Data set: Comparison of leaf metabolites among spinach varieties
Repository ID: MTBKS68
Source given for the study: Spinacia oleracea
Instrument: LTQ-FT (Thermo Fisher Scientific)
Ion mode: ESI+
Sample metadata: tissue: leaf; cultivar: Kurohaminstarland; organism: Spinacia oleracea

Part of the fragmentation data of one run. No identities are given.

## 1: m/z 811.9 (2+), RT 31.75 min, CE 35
```text
• 667.0 — 12
• 680.4 — 31
• 681.0 — 30
• 723.5 — 14
• 736.7 — 27
• 737.5 — 100
• 788.9 — 24
• 794.0 — 10
• 1165.5 — 11
• 1166.6 — 14
```

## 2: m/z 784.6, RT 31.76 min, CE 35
```text
• 287.8 — 11
• 502.3 — 47
• 504.5 — 77
• 520.4 — 55
• 522.3 — 89
• 553.4 — 100
• 672.6 — 27
• 684.6 — 27
• 724.2 — 20
• 725.2 — 17
```

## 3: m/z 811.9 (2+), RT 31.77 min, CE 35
```text
• 666.8 — 14
• 680.1 — 24
• 680.9 — 39
• 723.3 — 11
• 736.6 — 28
• 737.4 — 100
• 789.0 — 27
• 794.1 — 11
• 1165.5 — 9
• 1166.5 — 16
```

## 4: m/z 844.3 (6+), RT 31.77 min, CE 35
```text
• 741.8 — 37
• 742.5 — 24
• 814.4 — 93
• 877.7 — 16
• 895.2 — 80
• 923.3 — 18
• 951.7 — 18
• 991.7 — 51
• 1085.6 — 100
• 1193.3 — 18
```

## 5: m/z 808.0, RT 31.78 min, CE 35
```text
• 602.8 — 18
• 628.9 — 12
• 676.4 — 12
• 685.2 — 13
• 715.5 — 11
• 733.0 — 18
• 741.7 — 26
• 742.4 — 25
• 759.8 — 100
• 767.3 — 15
```

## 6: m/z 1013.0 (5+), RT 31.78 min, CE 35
```text
• 628.8 — 12
• 732.9 — 15
• 881.4 — 12
• 1085.8 — 47
• 1193.3 — 100
• 1230.6 — 13
• 1257.1 — 14
• 1306.6 — 13
• 1382.2 — 13
• 1741.8 — 15
```

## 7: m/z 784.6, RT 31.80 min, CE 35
```text
• 454.2 — 23
• 502.4 — 47
• 504.4 — 59
• 520.4 — 100
• 522.6 — 87
• 553.6 — 34
• 664.5 — 48
• 678.5 — 67
• 738.7 — 40
• 767.3 — 43
```

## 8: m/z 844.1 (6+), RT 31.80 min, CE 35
```text
• 685.4 — 17
• 733.0 — 13
• 742.1 — 44
• 790.8 — 16
• 814.3 — 90
• 895.2 — 74
• 951.6 — 21
• 991.7 — 48
• 1072.2 — 16
• 1085.4 — 100
```

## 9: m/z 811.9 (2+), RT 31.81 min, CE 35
```text
• 666.6 — 20
• 680.2 — 27
• 680.9 — 54
• 723.2 — 14
• 736.6 — 36
• 737.5 — 100
• 788.7 — 19
• 794.1 — 12
• 1165.5 — 12
• 1166.6 — 18
```

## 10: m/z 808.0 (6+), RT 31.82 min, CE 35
```text
• 742.0 — 26
• 759.9 — 80
• 840.7 — 16
• 847.1 — 22
• 900.0 — 15
• 903.4 — 20
• 904.2 — 13
• 919.1 — 47
• 1012.9 — 100
• 1120.6 — 21
```

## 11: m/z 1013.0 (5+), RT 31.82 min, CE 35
```text
• 540.6 — 5
• 733.1 — 15
• 741.7 — 10
• 742.4 — 10
• 895.6 — 13
• 1086.1 — 14
• 1193.5 — 100
• 1195.3 — 5
• 1231.3 — 24
• 1246.5 — 9
```

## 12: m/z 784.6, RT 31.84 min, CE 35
```text
• 502.4 — 33
• 504.3 — 100
• 520.2 — 58
• 522.5 — 34
• 553.4 — 40
• 573.4 — 33
• 601.1 — 35
• 752.4 — 33
• 755.5 — 33
• 767.4 — 42
```

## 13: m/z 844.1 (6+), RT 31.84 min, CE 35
```text
• 685.4 — 16
• 741.8 — 34
• 814.4 — 61
• 877.8 — 12
• 895.2 — 68
• 951.5 — 13
• 972.8 — 17
• 991.7 — 55
• 1072.6 — 20
• 1085.5 — 100
```

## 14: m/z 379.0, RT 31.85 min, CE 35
```text
• 309.9 — 30
• 310.9 — 100
```

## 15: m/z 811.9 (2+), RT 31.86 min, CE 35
```text
• 666.6 — 15
• 680.2 — 27
• 680.9 — 49
• 728.4 — 12
• 736.6 — 34
• 737.5 — 100
• 788.9 — 28
• 794.2 — 12
• 1165.6 — 11
• 1166.6 — 15
```

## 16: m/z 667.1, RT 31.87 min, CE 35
```text
• 269.1 — 5
• 323.0 — 11
• 330.0 — 9
• 345.0 — 100
```

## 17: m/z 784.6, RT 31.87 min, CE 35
```text
• 297.2 — 23
• 502.5 — 50
• 504.3 — 80
• 522.3 — 100
• 607.5 — 15
• 648.4 — 21
• 698.2 — 54
• 740.2 — 20
• 760.4 — 33
• 766.1 — 45
```

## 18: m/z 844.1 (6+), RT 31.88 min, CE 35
```text
• 685.3 — 17
• 741.8 — 32
• 742.5 — 19
• 814.5 — 73
• 877.6 — 15
• 895.2 — 100
• 951.8 — 27
• 991.7 — 50
• 1085.2 — 26
• 1085.8 — 77
```

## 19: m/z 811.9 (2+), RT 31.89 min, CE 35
```text
• 666.7 — 19
• 680.2 — 29
• 680.9 — 61
• 723.1 — 19
• 736.8 — 72
• 737.5 — 100
• 788.8 — 28
• 794.4 — 14
• 1165.5 — 13
• 1166.6 — 22
```

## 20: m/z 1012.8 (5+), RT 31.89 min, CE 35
```text
• 588.7 — 11
• 742.0 — 32
• 838.0 — 8
• 899.3 — 9
• 903.9 — 13
• 992.4 — 6
• 1085.5 — 20
• 1086.3 — 10
• 1193.2 — 100
• 1256.8 — 8
```

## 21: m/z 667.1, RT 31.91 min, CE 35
```text
• 269.1 — 5
• 323.1 — 11
• 330.1 — 10
• 345.0 — 100
```

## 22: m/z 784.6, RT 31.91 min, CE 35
```text
• 499.2 — 22
• 502.3 — 65
• 504.3 — 100
• 520.5 — 52
• 522.2 — 25
• 556.7 — 41
• 585.8 — 25
• 609.6 — 30
• 642.3 — 57
• 664.5 — 21
```

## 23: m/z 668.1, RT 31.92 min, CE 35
```text
• 230.1 — 4
• 269.1 — 5
• 270.2 — 4
• 323.0 — 12
• 324.1 — 10
• 330.1 — 8
• 331.1 — 9
• 345.0 — 90
• 346.1 — 100
```

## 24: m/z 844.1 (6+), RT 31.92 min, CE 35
```text
• 685.3 — 20
• 733.1 — 16
• 742.0 — 59
• 814.6 — 98
• 895.4 — 100
• 972.9 — 18
• 991.8 — 47
• 1085.4 — 40
• 1086.0 — 60
• 1193.7 — 18
```

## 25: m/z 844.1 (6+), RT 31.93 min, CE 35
```text
• 685.5 — 62
• 742.1 — 36
• 814.4 — 100
• 895.3 — 58
• 923.4 — 30
• 951.6 — 63
• 972.2 — 27
• 991.6 — 88
• 1085.2 — 47
• 1085.8 — 51
```

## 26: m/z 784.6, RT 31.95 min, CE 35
```text
• 370.7 — 36
• 485.0 — 49
• 501.8 — 65
• 502.6 — 58
• 504.5 — 83
• 520.3 — 50
• 522.4 — 100
• 582.2 — 39
• 643.0 — 37
• 737.2 — 43
```

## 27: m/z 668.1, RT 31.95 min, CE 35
```text
• 269.1 — 5
• 270.1 — 4
• 323.1 — 12
• 324.2 — 8
• 330.0 — 8
• 331.1 — 10
• 345.1 — 88
• 346.1 — 100
```

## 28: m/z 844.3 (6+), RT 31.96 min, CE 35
```text
• 685.4 — 15
• 742.0 — 41
• 791.0 — 18
• 814.4 — 100
• 894.7 — 16
• 895.5 — 49
• 903.6 — 15
• 991.8 — 63
• 1085.1 — 32
• 1085.7 — 66
```

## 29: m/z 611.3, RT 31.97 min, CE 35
```text
• 195.1 — 15
• 366.2 — 11
• 397.3 — 40
• 398.2 — 59
• 399.2 — 86
• 437.1 — 13
• 448.2 — 20
• 449.2 — 77
• 450.2 — 100
• 579.3 — 42
```

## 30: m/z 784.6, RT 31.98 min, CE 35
```text
• 454.3 — 36
• 502.5 — 89
• 504.3 — 100
• 522.4 — 72
• 553.4 — 30
• 595.5 — 37
• 636.7 — 45
• 700.4 — 83
• 738.0 — 52
• 766.3 — 38
```

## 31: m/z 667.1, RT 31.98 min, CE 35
```text
• 269.1 — 5
• 323.1 — 11
• 330.1 — 10
• 345.1 — 100
```

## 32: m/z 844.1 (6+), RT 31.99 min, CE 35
```text
• 685.3 — 16
• 742.0 — 47
• 814.5 — 82
• 877.8 — 19
• 895.3 — 83
• 903.4 — 15
• 972.8 — 26
• 991.8 — 46
• 1085.6 — 100
• 1193.4 — 20
```

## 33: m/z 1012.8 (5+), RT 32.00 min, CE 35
```text
• 680.4 — 44
• 685.7 — 100
• 697.1 — 54
• 965.2 — 56
• 994.1 — 36
• 1085.0 — 36
• 1085.7 — 50
• 1097.6 — 77
• 1193.1 — 65
• 1231.2 — 50
```

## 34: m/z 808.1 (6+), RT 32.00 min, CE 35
```text
• 685.4 — 13
• 742.0 — 32
• 760.0 — 100
• 840.9 — 22
• 847.0 — 27
• 903.7 — 29
• 919.1 — 44
• 1012.7 — 60
• 1013.4 — 55
• 1120.7 — 23
```

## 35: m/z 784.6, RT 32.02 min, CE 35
```text
• 311.3 — 40
• 334.9 — 40
• 387.3 — 26
• 403.5 — 36
• 502.5 — 100
• 520.1 — 84
• 522.2 — 58
• 645.3 — 22
• 701.8 — 48
• 702.7 — 27
```

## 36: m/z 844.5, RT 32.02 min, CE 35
```text
• 629.0 — 5
• 676.5 — 10
• 685.4 — 18
• 696.4 — 5
• 715.3 — 10
• 733.2 — 13
• 741.8 — 39
• 742.4 — 23
• 790.8 — 14
• 814.5 — 100
```

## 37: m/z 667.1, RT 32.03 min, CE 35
```text
• 269.1 — 5
• 323.0 — 10
• 330.0 — 9
• 345.2 — 100
```

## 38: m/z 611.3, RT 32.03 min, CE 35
```text
• 195.3 — 13
• 369.3 — 13
• 397.3 — 48
• 398.2 — 64
• 399.2 — 95
• 438.2 — 13
• 448.2 — 25
• 449.2 — 87
• 450.1 — 100
• 579.2 — 45
```

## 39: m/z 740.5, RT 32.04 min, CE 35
```text
• 598.8 — 6
• 599.4 — 100
```

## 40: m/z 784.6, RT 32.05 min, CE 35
```text
• 445.3 — 11
• 502.3 — 100
• 504.0 — 28
• 504.6 — 100
• 520.3 — 72
• 553.4 — 55
• 622.4 — 51
• 667.2 — 16
• 709.9 — 62
• 730.4 — 31
```

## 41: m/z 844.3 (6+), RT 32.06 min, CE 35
```text
• 685.4 — 20
• 741.9 — 43
• 814.3 — 67
• 877.4 — 12
• 895.3 — 97
• 903.6 — 25
• 923.6 — 18
• 972.6 — 24
• 991.8 — 63
• 1085.6 — 100
```

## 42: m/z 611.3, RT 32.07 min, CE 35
```text
• 196.2 — 11
• 367.2 — 15
• 397.2 — 38
• 398.3 — 77
• 399.3 — 98
• 438.2 — 16
• 448.2 — 22
• 449.3 — 87
• 450.3 — 100
• 579.3 — 44
```

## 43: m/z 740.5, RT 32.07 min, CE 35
```text
• 599.5 — 100
```

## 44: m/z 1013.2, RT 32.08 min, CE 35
```text
• 536.7 — 28
• 605.3 — 35
• 611.3 — 27
• 650.0 — 43
• 685.7 — 52
• 732.9 — 37
• 733.5 — 22
• 742.0 — 100
• 882.5 — 28
• 896.1 — 30
```

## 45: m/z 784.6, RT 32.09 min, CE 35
```text
• 345.1 — 50
• 502.4 — 21
• 504.5 — 46
• 520.5 — 34
• 522.3 — 53
• 601.7 — 24
• 694.6 — 24
• 703.7 — 24
• 766.2 — 68
• 770.4 — 100
```

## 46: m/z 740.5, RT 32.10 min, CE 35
```text
• 598.9 — 7
• 599.5 — 100
```

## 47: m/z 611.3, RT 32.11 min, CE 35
```text
• 196.1 — 10
• 397.3 — 45
• 398.2 — 71
• 399.2 — 85
• 437.1 — 11
• 438.2 — 12
• 448.3 — 26
• 449.2 — 67
• 450.1 — 100
• 579.1 — 42
```

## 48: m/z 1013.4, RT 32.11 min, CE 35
```text
• 626.8 — 20
• 627.9 — 34
• 629.5 — 57
• 641.3 — 22
• 686.2 — 60
• 707.3 — 23
• 742.1 — 100
• 895.4 — 88
• 976.9 — 50
• 992.7 — 22
```

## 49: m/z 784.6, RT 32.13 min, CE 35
```text
• 462.1 — 35
• 502.5 — 48
• 504.5 — 60
• 520.4 — 62
• 522.5 — 56
• 562.7 — 66
• 601.8 — 21
• 672.5 — 25
• 738.0 — 46
• 752.9 — 100
```

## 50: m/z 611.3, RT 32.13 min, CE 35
```text
• 366.3 — 13
• 397.2 — 38
• 398.2 — 68
• 399.2 — 78
• 437.3 — 15
• 438.2 — 14
• 448.2 — 24
• 449.2 — 72
• 450.3 — 100
• 579.3 — 45
```

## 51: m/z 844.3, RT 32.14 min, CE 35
```text
• 602.7 — 10
• 628.8 — 11
• 676.7 — 9
• 685.3 — 22
• 715.2 — 7
• 732.7 — 7
• 741.9 — 61
• 742.7 — 6
• 790.7 — 8
• 814.4 — 100
```

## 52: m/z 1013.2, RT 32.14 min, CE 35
```text
• 615.2 — 73
• 654.2 — 31
• 671.9 — 70
• 676.7 — 100
• 685.0 — 99
• 734.5 — 60
• 743.5 — 33
• 769.8 — 41
• 903.2 — 39
• 964.5 — 47
```

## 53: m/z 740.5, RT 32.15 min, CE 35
```text
• 599.5 — 100
```

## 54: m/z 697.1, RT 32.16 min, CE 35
```text
• 260.1 — 8
• 330.1 — 14
• 345.1 — 100
• 353.0 — 14
```

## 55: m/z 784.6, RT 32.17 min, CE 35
```text
• 502.3 — 45
• 504.6 — 100
• 520.2 — 96
• 522.4 — 53
• 552.9 — 75
• 629.3 — 71
• 661.8 — 34
• 707.2 — 30
• 738.1 — 82
• 778.8 — 30
```

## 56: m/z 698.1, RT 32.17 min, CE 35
```text
• 260.1 — 10
• 261.1 — 8
• 330.0 — 13
• 331.2 — 11
• 336.1 — 3
• 345.1 — 96
• 346.1 — 100
• 353.1 — 13
• 354.1 — 14
```

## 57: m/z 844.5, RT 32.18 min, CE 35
```text
• 602.6 — 11
• 628.7 — 14
• 676.4 — 10
• 685.3 — 32
• 733.1 — 22
• 741.7 — 42
• 742.5 — 26
• 790.8 — 14
• 810.3 — 9
• 814.4 — 100
```

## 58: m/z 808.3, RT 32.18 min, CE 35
```text
• 602.9 — 16
• 628.8 — 15
• 685.4 — 23
• 741.8 — 22
• 742.4 — 19
• 759.9 — 100
• 760.8 — 11
• 767.1 — 10
• 767.8 — 12
• 790.5 — 12
```

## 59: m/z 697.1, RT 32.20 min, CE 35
```text
• 260.1 — 8
• 330.1 — 13
• 345.1 — 100
• 353.1 — 12
```

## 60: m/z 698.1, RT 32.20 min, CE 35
```text
• 260.1 — 10
• 261.1 — 8
• 330.1 — 13
• 331.0 — 12
• 345.1 — 100
• 346.1 — 92
• 353.0 — 15
• 354.1 — 13
```
